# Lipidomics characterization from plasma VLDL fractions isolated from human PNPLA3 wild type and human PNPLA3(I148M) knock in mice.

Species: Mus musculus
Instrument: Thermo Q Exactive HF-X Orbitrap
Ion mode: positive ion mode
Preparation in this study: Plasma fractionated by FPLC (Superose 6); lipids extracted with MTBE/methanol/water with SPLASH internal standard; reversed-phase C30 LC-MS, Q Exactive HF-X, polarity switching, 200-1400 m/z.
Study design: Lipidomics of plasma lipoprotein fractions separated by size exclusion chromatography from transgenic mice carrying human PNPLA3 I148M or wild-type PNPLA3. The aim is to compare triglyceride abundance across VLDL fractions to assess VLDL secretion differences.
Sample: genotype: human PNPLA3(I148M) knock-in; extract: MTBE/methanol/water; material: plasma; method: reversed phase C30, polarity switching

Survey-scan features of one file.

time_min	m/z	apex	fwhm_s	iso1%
15.88	689.6435	1.1e5	14	-
15.88	246.1204	1.0e5	17	-
15.89	811.6693	3.9e5	11	62
15.89	414.2698	1.2e5	58	-
15.89	203.1504	1.0e5	24	-
15.91	551.2408	1.4e5	19	-
15.91	786.6857	1.3e5	20	-
15.91	409.1981	1.3e5	8	-
15.91	760.5802	1.2e5	19	-
15.91	747.5234	1.2e5	9	-
15.91	740.5792	1.1e5	5	-
15.91	390.2978	1.0e5	12	-
15.92	299.2580	2.7e5	6	-
15.92	346.3330	2.7e5	6	-
15.92	570.5471	2.6e5	4	-
15.92	626.5141	1.3e5	4	-
15.92	987.8932	1.1e5	19	-
15.92	430.3643	1.1e5	32	-
15.92	748.5212	1.1e5	15	-
15.92	282.1175	1.1e5	15	-
15.92	224.9045	1.0e5	42	-
15.92	409.2550	9.9e4	11	-
15.94	248.1868	1.2e5	11	-
15.94	726.6099	1.0e5	18	-
15.94	275.1466	1.0e5	11	-
15.95	209.1648	1.5e5	241	-
15.97	535.5023	2.1e5	170	-
15.97	488.5040	1.5e5	24	-
15.97	255.1449	1.3e5	19	-
15.97	281.1597	1.0e5	5	-
15.98	265.0907	1.3e5	101	-
15.98	204.1239	1.1e5	10	-
16.00	246.2427	1.1e5	15	-
16.01	425.2872	2.2e5	425	-
16.01	665.5976	1.4e5	21	-
16.01	770.6903	1.3e5	20	-
16.01	353.1929	1.2e5	11	-
16.01	302.2336	1.1e5	51	-
16.01	751.6320	1.0e5	10	-
16.03	578.6601	1.8e5	6	-
16.03	281.1722	1.5e5	146	-
16.03	541.4509	1.4e5	140	-
16.03	343.2457	1.2e5	14	-
16.03	667.6630	1.1e5	8	-
16.03	221.1012	1.1e5	12	-
16.03	294.2276	1.0e5	18	-
16.04	235.1915	1.2e5	30	-
16.04	277.2018	1.2e5	8	-
16.04	340.3322	1.2e5	26	-
16.04	215.1754	1.0e5	9	-
16.06	307.2490	1.5e5	89	-
16.07	233.1536	1.2e5	32	-
16.07	264.1810	1.1e5	16	-
16.07	222.1712	1.0e5	6	-
16.07	265.1774	1.0e5	20	-
16.09	210.1700	1.1e5	7	-
16.09	266.2225	1.1e5	8	-
16.09	207.1492	1.0e5	6	-
16.10	723.5153	1.3e5	26	-
16.10	222.1348	1.3e5	23	-
16.10	281.2335	1.2e5	14	-
16.13	230.1751	1.2e5	26	-
16.14	248.1868	1.1e5	7	-
16.16	587.5494	4.5e5	10	48
16.16	429.3188	1.7e5	39	-
16.16	546.2857	1.2e5	73	-
16.16	392.2879	1.2e5	74	-
16.16	218.1080	1.2e5	63	-
16.16	437.1933	1.1e5	10	-
16.16	381.3406	1.0e5	9	-
16.17	228.1456	1.5e5	66	-
16.17	227.2117	1.3e5	57	-
16.17	859.2527	1.1e5	4	-
16.17	365.1923	1.0e5	11	-
16.19	413.3239	1.3e5	29	-
16.19	281.1598	1.2e5	10	-
16.20	293.1722	1.4e5	28	-
16.20	233.1536	1.3e5	12	-
16.25	814.6327	1.1e5	9	-
16.25	740.5783	1.0e5	5	-
16.26	668.6178	1.4e5	44	-
16.28	378.3208	1.4e5	12	-
16.28	259.1517	1.2e5	25	-
16.28	585.4776	1.1e5	5	-
16.28	215.1755	1.1e5	11	-
16.28	278.1601	1.0e5	7	-
16.28	271.1879	1.0e5	9	-
16.29	534.5442	1.2e5	18	-
16.31	726.6110	9.9e4	10	-
16.32	283.1873	1.6e5	237	-
16.32	333.2397	1.4e5	105	-
16.32	437.1935	1.2e5	17	-
16.32	271.1765	1.0e5	6	-
16.32	770.6903	9.9e4	13	-
16.33	343.2457	1.2e5	12	-
16.33	413.3236	1.2e5	15	-
16.35	494.4764	1.2e5	34	-
16.36	409.1981	1.1e5	4	-
16.38	353.1932	1.2e5	11	-
16.38	216.1595	1.1e5	11	-
16.38	466.3752	1.0e5	8	-
16.39	717.5639	4.2e5	10	35
16.39	266.1385	1.0e5	4	-
16.41	229.1913	1.0e5	22	-
16.41	222.1348	1.0e5	22	-
16.42	381.3403	1.3e5	18	-
16.42	264.1812	1.1e5	4	-
16.42	246.2428	1.1e5	16	-
16.42	311.1446	9.9e4	14	-
16.44	369.3514	2.6e5	7	-
16.44	606.5097	2.3e5	7	-
16.44	255.1450	1.5e5	46	-
16.44	240.1808	1.2e5	12	-
16.44	593.5119	1.2e5	8	-
16.44	207.1493	1.1e5	30	-
16.44	349.2347	1.1e5	12	-
16.44	277.2020	1.0e5	8	-
16.44	740.5790	9.9e4	14	-
16.45	408.3323	1.5e5	148	-
16.45	251.1254	1.2e5	55	-
16.47	271.1765	1.3e5	17	-
16.47	522.5079	1.3e5	18	-
16.47	321.2643	1.3e5	23	-
16.47	390.2979	1.2e5	20	-
16.47	233.1536	1.2e5	4	-
16.47	663.5810	1.0e5	13	-
16.47	240.1080	1.0e5	10	-
16.48	506.4728	3.5e5	14	43
16.48	588.5567	2.7e5	11	-
16.48	216.1456	1.5e5	63	-
16.48	238.1660	1.2e5	10	-
16.48	213.0046	1.0e5	16	-
16.50	703.5401	1.3e5	40	-
16.50	364.3055	1.2e5	39	-
16.51	505.5095	4.5e5	162	-
16.51	311.2557	1.4e5	115	-
16.53	302.3052	1.3e5	20	-
16.53	203.1504	1.1e5	15	-
16.53	430.3641	1.0e5	11	-
16.54	453.3982	1.5e5	185	-
16.54	217.1197	1.1e5	12	-
16.54	343.2457	1.1e5	18	-
16.57	212.1757	9.9e4	6	-
16.58	648.5720	3.8e5	9	51
16.58	275.1170	1.5e5	18	-
16.58	240.1899	1.3e5	101	-
16.58	256.0870	1.1e5	8	-
16.60	378.3209	1.5e5	16	-
16.63	452.3583	1.5e5	149	-
16.63	235.1915	1.4e5	48	-
16.63	716.5526	1.4e5	27	-
16.63	240.1706	1.3e5	96	-
16.63	601.4722	1.3e5	90	-
16.63	210.1700	1.1e5	8	-
16.63	302.2337	1.1e5	11	-
16.63	546.2855	1.1e5	27	-
16.63	365.1924	1.1e5	20	-
16.64	610.5192	2.0e5	10	-
16.64	503.4938	1.3e5	86	-
16.64	263.1866	1.2e5	82	-
16.67	252.1447	1.9e5	293	-
16.67	550.5394	1.2e5	10	-
16.69	240.1531	1.3e5	24	-
16.69	227.2118	1.2e5	22	-
16.69	437.1933	1.1e5	6	-
16.69	264.1810	1.0e5	11	-
16.69	203.1504	1.0e5	16	-
16.70	638.5728	2.6e5	6	-
16.70	277.2020	1.3e5	17	-
16.70	770.6897	1.2e5	20	-
16.70	240.1810	1.1e5	21	-
16.70	987.8941	1.1e5	6	-
16.72	769.5953	3.8e5	11	61
16.72	795.6120	2.3e5	11	-
16.72	405.1256	1.7e5	152	-
16.72	790.5893	1.5e5	133	-
16.72	753.6137	1.4e5	23	-
16.72	311.2557	1.4e5	26	-
16.72	267.1929	1.4e5	60	-
16.72	414.2698	1.3e5	49	-
16.72	409.1984	1.2e5	19	-
16.72	258.1561	1.2e5	33	-
16.72	286.2377	1.1e5	5	-
16.72	320.2557	1.1e5	7	-
16.72	289.1165	1.1e5	19	-
16.72	228.1168	1.1e5	6	-
16.73	210.1602	1.6e5	84	-
16.73	667.6628	1.1e5	17	-
16.73	248.1867	9.9e4	25	-
16.75	790.6514	2.4e5	11	68
16.75	429.3188	1.5e5	29	-
16.75	466.3747	1.4e5	10	-
16.75	499.4040	1.4e5	8	-
16.75	335.2191	1.2e5	81	-
16.75	353.2296	1.1e5	15	-
16.75	278.1603	9.9e4	8	-
16.76	272.9696	1.2e5	8	-
16.78	245.1362	1.4e5	59	-
16.78	413.3237	1.2e5	15	-
16.78	329.1569	1.1e5	13	-
16.78	335.2553	9.9e4	8	-
16.79	297.2034	1.8e5	170	-
16.79	665.5992	1.5e5	62	-
16.79	339.2139	1.4e5	160	-
16.79	235.1182	1.2e5	12	-
16.79	407.3348	1.2e5	22	-
16.79	264.1811	1.1e5	4	-
16.79	249.1462	9.8e4	15	-
16.80	360.3233	1.1e5	8	-
16.82	356.9093	1.1e5	11	-
16.82	341.1570	1.0e5	15	-
16.83	325.1616	2.5e5	388	-
16.83	619.5962	1.2e5	33	-
16.83	476.3068	1.1e5	11	-
16.83	278.2688	1.0e5	11	-
16.85	222.1348	1.3e5	47	-
16.85	437.1933	1.2e5	11	-
16.85	218.1080	1.1e5	15	-
16.86	311.1446	1.1e5	13	-
16.86	311.2078	1.0e5	5	-
16.88	295.2127	1.4e5	76	-
16.88	256.0868	1.3e5	26	-
16.88	321.2036	1.3e5	10	-
16.88	246.2427	1.2e5	15	-
16.88	212.1757	1.2e5	18	-
16.88	726.6115	1.1e5	23	-
16.88	245.1608	9.8e4	15	-
16.89	207.1493	1.2e5	5	-
16.89	381.3404	1.2e5	23	-
16.91	313.1619	1.5e5	158	-
16.91	271.1764	1.3e5	33	-
16.91	327.2017	1.2e5	11	-
16.91	294.2276	1.2e5	5	-
16.91	337.1606	1.1e5	11	-
16.91	378.3209	1.1e5	8	-
16.91	281.2335	1.0e5	19	-
16.92	204.1239	1.3e5	14	-
16.92	392.2878	1.2e5	43	-
16.92	770.6904	1.2e5	18	-
16.94	577.5681	2.9e5	169	-
16.94	723.5146	1.2e5	7	-
16.94	256.1906	1.1e5	6	-
16.94	341.2298	1.0e5	17	-
16.95	281.1597	1.0e5	13	-
17.00	265.1324	1.0e5	5	-
17.01	689.6433	1.3e5	26	-
17.01	341.1569	1.2e5	11	-
17.01	429.3188	1.2e5	7	-
17.01	272.9698	1.2e5	8	-
17.01	217.1197	1.1e5	29	-
17.01	748.5225	1.0e5	4	-
17.03	243.0193	1.2e5	22	-
17.04	432.2806	1.8e5	336	-
17.04	291.2537	1.2e5	92	-
17.04	751.6328	1.1e5	26	-
17.04	407.3351	1.1e5	7	-
17.05	295.2242	1.5e5	323	-
17.05	229.1046	1.4e5	223	-
17.08	251.1253	1.5e5	13	-
17.08	637.6248	1.4e5	145	-
17.10	729.6879	3.5e5	6	51
17.10	754.6950	1.9e5	7	-
17.10	727.6827	1.5e5	6	-
17.10	723.5155	1.1e5	11	-
17.10	782.7258	1.1e5	4	-
17.11	961.8318	4.3e5	6	55
17.11	939.8495	4.2e5	7	74
17.11	728.6771	1.8e5	6	-
17.11	496.3849	1.4e5	51	-
17.11	278.1601	1.1e5	26	-
17.11	798.7205	1.0e5	6	-
17.11	1072.9428	1.0e5	9	-
17.13	747.5235	1.3e5	41	-
17.13	230.1751	1.3e5	10	-
17.14	623.5012	1.3e5	8	-
17.16	210.1795	2.1e5	287	-
17.16	522.5078	1.5e5	74	-
17.16	452.3582	1.4e5	15	-
17.16	255.1449	1.4e5	18	-
17.16	277.2020	1.3e5	72	-
17.16	409.2550	1.3e5	18	-
17.16	263.1866	1.1e5	8	-
17.17	279.1574	1.1e5	66	-
17.17	716.5525	1.1e5	32	-
17.19	549.4843	1.9e5	13	-
17.19	790.5889	1.2e5	7	-
17.19	251.1253	1.1e5	7	-
17.20	245.1720	1.5e5	47	-
17.20	550.5389	1.4e5	18	-
17.20	270.1558	1.2e5	56	-
17.22	216.1457	1.7e5	24	-
17.23	266.1475	1.5e5	4	-
17.23	215.1389	1.2e5	5	-
17.23	703.5397	1.1e5	6	-
17.25	476.3070	1.3e5	11	-
17.25	335.2191	1.2e5	36	-
17.25	282.1919	1.1e5	8	-
17.26	227.2117	1.3e5	49	-
17.26	321.2641	1.2e5	16	-
17.26	235.1182	1.2e5	11	-
17.27	204.1595	1.5e5	186	-
17.27	356.9092	1.2e5	10	-
17.30	541.4511	1.5e5	17	-
17.30	226.0121	1.4e5	65	-
17.30	1000.9022	1.1e5	4	-
17.32	215.1754	1.5e5	116	-
17.33	339.2140	1.1e5	6	-
17.35	668.6175	1.6e5	27	-
17.35	413.3236	1.1e5	14	-
17.35	248.1868	1.1e5	18	-
17.36	456.4200	2.0e5	11	-
17.36	408.3322	1.9e5	80	-
17.36	259.1517	1.3e5	15	-
17.36	703.5401	1.2e5	14	-
17.36	748.5221	1.1e5	16	-
17.36	261.2423	1.1e5	18	-
17.36	212.1394	1.0e5	11	-
17.36	390.2978	1.0e5	15	-
17.38	219.0858	1.6e5	153	-
17.38	203.1503	1.2e5	10	-
17.38	228.1456	1.2e5	4	-
17.38	207.1492	1.2e5	23	-
17.38	210.0852	1.2e5	12	-
17.39	419.3150	1.3e5	13	-
17.39	291.2538	1.2e5	15	-
17.39	585.4772	1.0e5	6	-
17.39	230.1751	1.0e5	9	-
17.41	293.2086	1.6e5	103	-
17.41	311.1446	1.5e5	30	-
17.41	245.1361	1.4e5	24	-
17.41	409.1983	1.4e5	19	-
17.41	243.0194	1.4e5	35	-
17.41	241.0696	1.3e5	116	-
17.41	235.1914	1.1e5	14	-
17.41	263.1865	1.1e5	12	-
17.44	256.0868	1.2e5	15	-
17.45	726.6113	1.6e5	29	-
17.45	578.5707	1.5e5	128	-
17.45	429.3188	1.4e5	56	-
17.45	360.3237	1.2e5	29	-
17.45	222.1713	1.1e5	12	-
17.45	499.4037	1.1e5	6	-
17.47	331.2091	1.5e5	98	-
17.47	689.6433	1.4e5	18	-
17.47	339.2138	1.4e5	39	-
17.47	249.1463	1.1e5	6	-
17.47	281.2335	1.1e5	7	-
17.48	593.5983	3.2e5	7	-
17.48	257.1359	1.7e5	323	-
17.48	321.2642	1.2e5	21	-
17.48	557.4459	1.2e5	50	-
17.48	364.3054	1.1e5	4	-
17.49	228.1455	1.5e5	7	-
17.49	242.0347	1.3e5	22	-
17.49	341.1569	1.1e5	14	-
17.49	353.1931	1.1e5	8	-
17.49	667.6627	1.0e5	6	-
17.51	615.5805	2.4e5	6	-
17.51	217.1196	1.3e5	18	-
17.51	430.3643	1.1e5	21	-
17.51	541.4509	1.1e5	9	-
17.51	1000.9032	9.9e4	12	-
17.52	302.2336	1.2e5	22	-
17.52	405.1255	1.2e5	22	-
17.52	224.9018	1.2e5	63	-
17.52	281.1596	1.2e5	21	-
17.54	243.1815	1.2e5	8	-
17.55	797.6274	1.7e5	10	-
17.55	761.6708	1.3e5	10	-
17.55	203.1504	1.2e5	11	-
17.55	251.2229	1.1e5	18	-
17.55	230.1752	1.0e5	6	-
17.57	771.6117	4.5e5	12	58
17.57	792.6712	1.8e5	12	57
17.57	238.1660	1.1e5	19	-
17.58	277.0693	2.5e5	331	-
17.58	258.1561	1.7e5	48	-
17.58	279.1575	1.4e5	26	-
17.58	282.1176	1.4e5	11	-
17.58	233.1536	1.2e5	5	-
17.58	339.2503	1.1e5	20	-
17.60	221.1011	1.7e5	63	-
17.60	414.2697	1.5e5	53	-
17.60	255.1449	1.4e5	16	-
17.60	378.3210	1.4e5	33	-
17.60	667.6627	1.1e5	19	-
17.60	373.1832	1.0e5	5	-
17.60	281.2335	9.9e4	8	-
17.61	220.9346	1.5e5	263	-
17.61	341.2299	1.3e5	45	-
17.63	744.6731	1.7e5	170	-
17.63	745.5952	1.2e5	5	-
17.63	278.2690	1.2e5	7	-
17.63	295.1513	1.1e5	8	-
17.63	225.1961	1.0e5	8	-
17.63	270.1558	1.0e5	11	-
17.64	263.1866	1.5e5	19	-
17.64	562.5754	1.4e5	7	-
17.64	606.6018	1.3e5	11	-
17.64	409.2549	1.2e5	22	-
